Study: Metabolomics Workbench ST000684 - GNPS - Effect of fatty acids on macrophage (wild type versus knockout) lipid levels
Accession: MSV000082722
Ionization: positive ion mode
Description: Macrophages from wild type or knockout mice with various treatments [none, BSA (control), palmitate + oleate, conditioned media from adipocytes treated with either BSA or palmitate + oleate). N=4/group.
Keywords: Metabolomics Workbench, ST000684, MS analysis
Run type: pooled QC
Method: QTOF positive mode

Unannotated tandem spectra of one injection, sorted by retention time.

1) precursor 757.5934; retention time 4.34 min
184.0743:8 293.1759:4 367.2465:11 367.3229:9 376.2465:7 394.2707:5 413.2650:100 429.1652:17 429.1848:7 598.5134:5 616.4910:11 616.5223:12 657.4360:9 672.4623:10 721.5103:6 739.5212:14 740.5460:4 757.5883:59

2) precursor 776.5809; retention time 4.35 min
184.0729:10 591.5015:2 617.5014:1 617.5231:1 716.4517:1 758.5609:12 774.1177:1 776.5777:100

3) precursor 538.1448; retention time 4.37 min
207.0309:47 223.0633:100 281.0512:97 297.0806:11 299.0634:20 400.9843:6 503.1158:11 521.1174:47 521.3904:5 521.4476:5 538.1453:43

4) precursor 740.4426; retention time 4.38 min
88.1129:7 312.2688:2 313.2607:3 350.3430:20 361.2906:2 364.2585:2 413.2676:4 414.2701:1 599.5005:3 625.5203:2 667.3260:3 667.3514:5 667.3691:6 681.4577:3 682.5330:3 722.4871:2 723.3911:4 740.4465:100

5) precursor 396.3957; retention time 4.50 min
59.0628:100 379.2768:5 379.3164:7 379.3675:6 396.3933:97

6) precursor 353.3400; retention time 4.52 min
59.0620:74 74.0982:100 81.0715:26 85.0985:25 109.0987:24 127.0888:41 177.1667:30 226.1482:20 227.1087:20 252.1692:21 271.2834:67 295.2125:23 312.3246:24 321.3219:81 335.3258:41 335.3426:66 336.1961:25 336.3305:41

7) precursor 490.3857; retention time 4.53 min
100.1125:14 249.0681:5 305.1337:10 361.1939:48 417.2551:37 455.3476:8 473.3168:100 490.3888:50

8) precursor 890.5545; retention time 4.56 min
385.2733:9 386.2793:8 407.2581:17 408.2596:18 505.2319:98 506.2360:100

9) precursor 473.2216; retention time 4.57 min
147.0204:9 305.0339:4 361.0983:10 361.1954:7 417.1601:100 473.2223:52

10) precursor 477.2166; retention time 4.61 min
59.0630:5 215.1438:9 223.0501:12 271.2046:16 279.1150:23 305.0333:15 335.1749:53 361.0968:27 417.1592:100 477.2211:10

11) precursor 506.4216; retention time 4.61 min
59.0643:7 88.1132:60 222.1166:3 321.0303:4 335.1771:3 377.1065:18 377.1842:9 433.1495:5 489.1839:3 489.2276:5 489.2664:8 489.3161:7 489.3744:3 506.4238:100

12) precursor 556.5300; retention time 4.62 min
88.1121:1 89.0603:2 133.0854:3 177.1077:2 251.0959:2 269.0972:2 277.2634:1 283.2607:23 371.2223:13 489.4415:2 521.4013:2 521.4504:3 539.4064:7 539.4545:1 539.4747:1 556.5317:100

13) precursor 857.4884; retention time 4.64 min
219.1732:4 275.0836:5 318.0900:3 361.1010:5 503.1888:6 579.2618:7 643.2973:4 654.5583:3 795.5783:3 797.4329:66 857.4790:100

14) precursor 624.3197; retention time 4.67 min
223.0510:1 224.0549:2 225.0566:1 272.2081:2 273.2121:1 280.1192:2 281.1206:2 336.1851:2 337.1844:2 454.1282:1 455.1318:4 456.1320:4 510.1903:2 511.1915:11 512.1940:19 567.2536:4 568.2573:17 624.3203:100

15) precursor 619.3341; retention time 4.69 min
219.2024:16 431.1374:36 456.3479:34 565.2573:100 619.3430:17

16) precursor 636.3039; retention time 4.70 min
184.0729:26 219.1762:11 281.1003:6 495.4116:19 495.4378:8 509.2049:36 521.4460:19 521.4725:8 565.2203:40 619.3022:28 619.5059:9 621.2942:18 621.3124:100 621.3481:18

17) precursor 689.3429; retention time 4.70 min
69.0465:10 184.0730:3 185.0793:1 416.2415:1 504.2955:1 591.5216:1 621.2921:2 621.3313:2 621.3604:1 628.3292:2 629.3257:8 629.3613:1 689.3470:100

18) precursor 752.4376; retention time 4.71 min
132.1382:32 184.0722:20 185.0766:4 256.2641:14 257.2671:9 312.2660:4 568.5323:16 569.5365:81 692.5203:10 693.5253:100 752.4423:57

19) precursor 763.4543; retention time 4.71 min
143.1175:18 143.1539:100 184.0727:6 311.2592:30 312.2629:24 337.2724:28 338.2787:21 578.5204:8 621.3209:4 622.5039:5 703.2978:18 728.4940:13 746.5020:30 763.4535:68

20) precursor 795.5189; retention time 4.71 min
175.1218:4 175.1440:5 311.2591:89 337.2763:22 361.2738:17 387.2906:78 621.3358:5 623.5046:7 654.4802:6 735.2590:19 737.4902:7 759.5027:7 777.5067:18 795.5265:100

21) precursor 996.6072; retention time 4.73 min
184.0734:18 256.2596:6 376.3022:86 376.8024:19 568.5168:11 568.5375:23 569.5434:7 621.3074:93 622.3265:11 638.3307:8 686.4565:44 686.9529:32 692.5187:7 751.6003:100 752.5790:5 752.6027:21 914.4922:8 996.5996:56

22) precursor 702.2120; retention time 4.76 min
184.0730:20 207.0310:6 223.0637:17 266.9997:15 281.0518:22 297.0827:13 315.0934:4 341.0193:33 355.0715:71 371.1026:72 429.0905:55 445.1219:52 519.1415:5 644.3008:3 667.1783:19 685.1911:4 702.2159:100

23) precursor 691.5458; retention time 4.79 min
71.0618:11 184.0724:21 301.1417:33 413.2664:100 691.5362:77

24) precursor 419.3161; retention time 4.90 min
57.0725:5 71.0864:16 85.1018:9 127.1470:13 149.0230:90 275.1646:22 293.1755:11 419.3116:100

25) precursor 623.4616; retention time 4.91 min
59.0623:18 286.2485:11 328.0762:11 378.1029:9 379.0913:15 454.1320:17 455.1336:15 510.1792:13 510.2026:10 511.1902:53 537.2609:22 565.2422:9 566.2394:16 566.2731:9 567.2541:100 593.2909:9 606.3746:9 623.4567:81

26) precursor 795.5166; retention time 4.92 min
311.2563:16 313.2746:24 337.2752:14 339.2949:30 359.2572:19 361.2793:14 385.2761:18 387.2913:23 413.2775:6 610.4687:4 610.4968:5 623.4927:4 737.5033:30 737.5320:8 737.5594:6 777.5433:5 777.5779:9 795.5263:100

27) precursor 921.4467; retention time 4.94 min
301.1414:29 643.2952:93 921.4523:100

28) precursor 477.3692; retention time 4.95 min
59.0623:25 86.0716:1 86.0995:1 149.0255:1 159.0814:2 310.2716:2 394.2256:1 399.3566:1 403.3548:1 427.3631:5 436.2993:2 442.3251:3 445.3598:3 445.3745:5 459.3134:2 459.3588:2 460.2501:4 477.3752:100

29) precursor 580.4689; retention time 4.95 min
59.0627:7 104.1076:2 133.0643:2 301.1414:36 302.1442:37 413.3058:11 545.4843:2 580.4723:100

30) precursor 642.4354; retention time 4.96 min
105.0695:9 385.2948:7 589.4767:6 607.3853:4 607.4764:5 625.3219:5 625.4160:100 642.4357:50

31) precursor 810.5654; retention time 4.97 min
184.0727:33 325.2672:4 625.4873:5 625.5200:16 651.5371:10 669.5418:25 751.4833:4 751.5591:4 752.5247:100 792.5897:82

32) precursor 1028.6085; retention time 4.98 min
391.2808:5 509.1905:7 565.2496:12 621.3121:100 638.3352:40

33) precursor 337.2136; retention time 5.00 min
59.0626:100 279.0927:4 337.2122:55

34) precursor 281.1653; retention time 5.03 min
121.0298:5 149.0224:53 150.0260:85 151.0288:100 206.0884:9 207.0896:15 281.1652:26

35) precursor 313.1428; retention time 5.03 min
91.0554:63 149.0227:100 205.0839:17 239.0653:5 313.1423:30

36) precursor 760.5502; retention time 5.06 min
184.0741:32 575.4979:11 601.5226:21 619.5281:12 700.5118:10 702.5079:100 742.5527:11

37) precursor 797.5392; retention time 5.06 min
184.0745:6 311.2599:13 337.2762:3 361.2763:3 363.2874:4 389.3039:13 413.2658:5 413.2876:2 612.4951:2 612.5222:2 625.5448:2 738.4529:2 738.5091:2 739.4871:2 739.5159:2 779.5447:1 780.5569:3 797.5458:100

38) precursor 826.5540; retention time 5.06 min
184.0739:8 325.2750:8 339.2894:4 387.2880:7 549.4880:100 643.5245:4 808.5858:20 809.5238:16

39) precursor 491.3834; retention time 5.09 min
59.0626:38 100.1080:3 101.1079:15 250.0518:5 306.1154:3 357.2899:4 357.3056:14 362.1811:6 408.2041:2 418.2488:5 459.4241:2 474.3159:7 474.3309:12 491.3861:100

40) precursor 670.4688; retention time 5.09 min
119.0862:12 239.2337:11 385.2964:36 501.3578:21 519.3691:62 635.4282:5 653.4489:100 670.4785:81

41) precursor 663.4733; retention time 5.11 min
59.0619:7 135.0584:1 184.0736:3 413.2602:2 440.3659:1 477.0705:1 482.0762:1 548.4753:7 552.0711:1 576.4116:1 628.5240:2 663.4775:100

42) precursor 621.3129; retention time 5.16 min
215.1442:1 223.0509:7 241.1862:1 271.2076:4 279.1119:4 297.1218:1 321.0188:1 335.1738:5 335.2011:1 397.0644:2 433.1555:3 453.1233:10 509.1828:29 565.2497:19 619.3323:2 621.3054:100

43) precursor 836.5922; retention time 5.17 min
184.0734:10 778.5405:100 836.5933:37

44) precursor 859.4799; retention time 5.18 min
59.0637:1 184.0665:1 339.2817:2 367.1966:2 457.1947:2 475.2204:1 503.1880:23 521.1976:2 599.4999:2 599.5258:2 674.5226:2 799.5120:4 801.5466:2 801.5875:1 801.6106:2 803.5057:3 842.5454:1 859.4807:100

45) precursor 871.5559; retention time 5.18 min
184.0797:4 385.2729:45 387.2892:28 389.3052:68 480.4008:7 481.3732:3 481.4110:9 483.2414:3 611.5242:3 723.5604:5 811.4459:7 811.4933:3 811.5085:4 813.5810:12 813.6229:3 853.5107:6 853.5409:4 871.5593:100

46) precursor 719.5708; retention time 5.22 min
184.0726:18 185.0724:1 186.0749:2 219.1725:5 441.3021:1 497.2536:1 497.2852:4 604.5371:5 701.5388:2 701.5804:1 702.4095:1 702.4485:5 702.5051:2 719.5634:100

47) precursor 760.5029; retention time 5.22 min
184.0730:25 575.5011:23 601.5163:5 701.5547:9 702.5627:100

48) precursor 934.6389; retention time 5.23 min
415.1748:6 471.2398:6 527.3000:11 563.2326:3 581.2388:5 583.3598:2 619.2982:3 637.3024:9 639.4263:2 675.3625:5 693.3658:12 731.4124:8 749.4228:21 787.4775:1 805.4876:7 843.5491:2 861.5451:3 934.6439:100

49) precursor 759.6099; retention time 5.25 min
184.0727:22 574.4924:9 701.5553:100 759.6004:27

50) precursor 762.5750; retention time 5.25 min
184.0732:16 704.5241:100 762.5787:20

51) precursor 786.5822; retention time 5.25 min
184.0731:24 367.3381:19 385.3490:14 402.3734:14 601.5078:5 645.5538:5 728.5248:100 768.5265:4 768.5592:12

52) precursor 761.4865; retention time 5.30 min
219.1745:28 575.5035:11 576.5075:100 632.3342:11 688.3959:11 744.4573:8

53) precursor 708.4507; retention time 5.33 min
88.1129:22 184.0720:85 185.0760:12 186.0761:13 523.4717:100 621.3422:17

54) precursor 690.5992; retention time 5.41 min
124.9998:5 184.0731:100 185.0760:34 672.5512:9

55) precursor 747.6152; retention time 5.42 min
184.0730:28 575.5023:19 689.5582:100

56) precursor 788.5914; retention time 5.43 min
184.0733:14 599.5034:6 730.5390:100 788.5914:18

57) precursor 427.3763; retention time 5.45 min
71.0848:5 88.1149:5 105.0256:8 111.1161:4 121.0985:10 139.1129:18 169.0899:4 185.1194:100 203.1288:5 315.2483:9 315.2665:5 410.2188:4 410.3912:19 410.4170:9

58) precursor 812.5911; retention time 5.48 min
184.0734:13 625.5196:5 626.5208:8 627.5270:43 754.5396:100

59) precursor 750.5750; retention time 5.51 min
184.0729:17 313.2743:7 314.2769:6 339.2899:7 340.2928:7 565.5107:5 692.5231:100

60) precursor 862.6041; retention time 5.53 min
184.0729:10 804.5550:100 862.6083:27

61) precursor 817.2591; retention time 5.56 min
179.1066:9 184.0733:19 219.1754:20 313.2749:43 314.2784:29 339.2897:56 340.2932:51 363.2921:48 364.2935:51 389.3084:31 390.3093:36 626.5219:8 628.5273:26 730.5372:74 759.5735:20 782.5414:22 800.5526:100 817.2629:85

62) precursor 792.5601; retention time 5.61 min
184.0736:8 339.2905:100 603.5317:6 757.5417:7 775.5516:22 792.5629:48

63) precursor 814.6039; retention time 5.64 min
184.0732:19 625.5179:6 756.5536:58 814.5952:100

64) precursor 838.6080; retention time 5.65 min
184.0728:12 653.5443:7 780.5562:100 838.6052:28

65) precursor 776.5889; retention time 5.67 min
184.0734:9 339.2899:100 340.2938:96 604.5400:7 718.5395:60 758.5391:10

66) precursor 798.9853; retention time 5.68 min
327.2894:6 459.2481:7 460.2540:10 613.5230:25 614.5180:100

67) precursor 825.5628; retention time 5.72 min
339.2926:15 389.3057:14 626.5267:13 640.5394:100

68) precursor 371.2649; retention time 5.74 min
101.0592:2 118.9206:8 129.0516:5 136.9294:2 162.9483:43 184.0818:5 222.0201:9 239.1467:6 241.1824:4 264.2664:19 265.2654:4 362.2628:38 362.7703:7 371.2654:100

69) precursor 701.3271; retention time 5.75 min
184.0712:100 521.5216:6 560.4774:22 560.4946:13

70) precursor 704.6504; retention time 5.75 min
125.0000:10 184.0727:100 184.9620:6 185.0750:40 686.5674:22 702.3337:9

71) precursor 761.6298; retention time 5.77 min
184.0731:25 577.5167:6 703.5750:100 761.6241:17

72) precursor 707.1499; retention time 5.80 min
125.0001:7 184.0730:100 185.0755:42 705.2864:9

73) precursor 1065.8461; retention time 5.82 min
184.0728:17 666.4820:11 703.5758:100 704.5815:22 706.5333:5 707.5490:5 725.5598:63 726.5543:12 726.5908:4 1065.8489:30

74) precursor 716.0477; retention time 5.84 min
184.0731:100 542.4947:4 574.4927:5 575.4942:13 666.4861:5 703.5749:13 706.5364:44 707.5405:38 708.5441:18
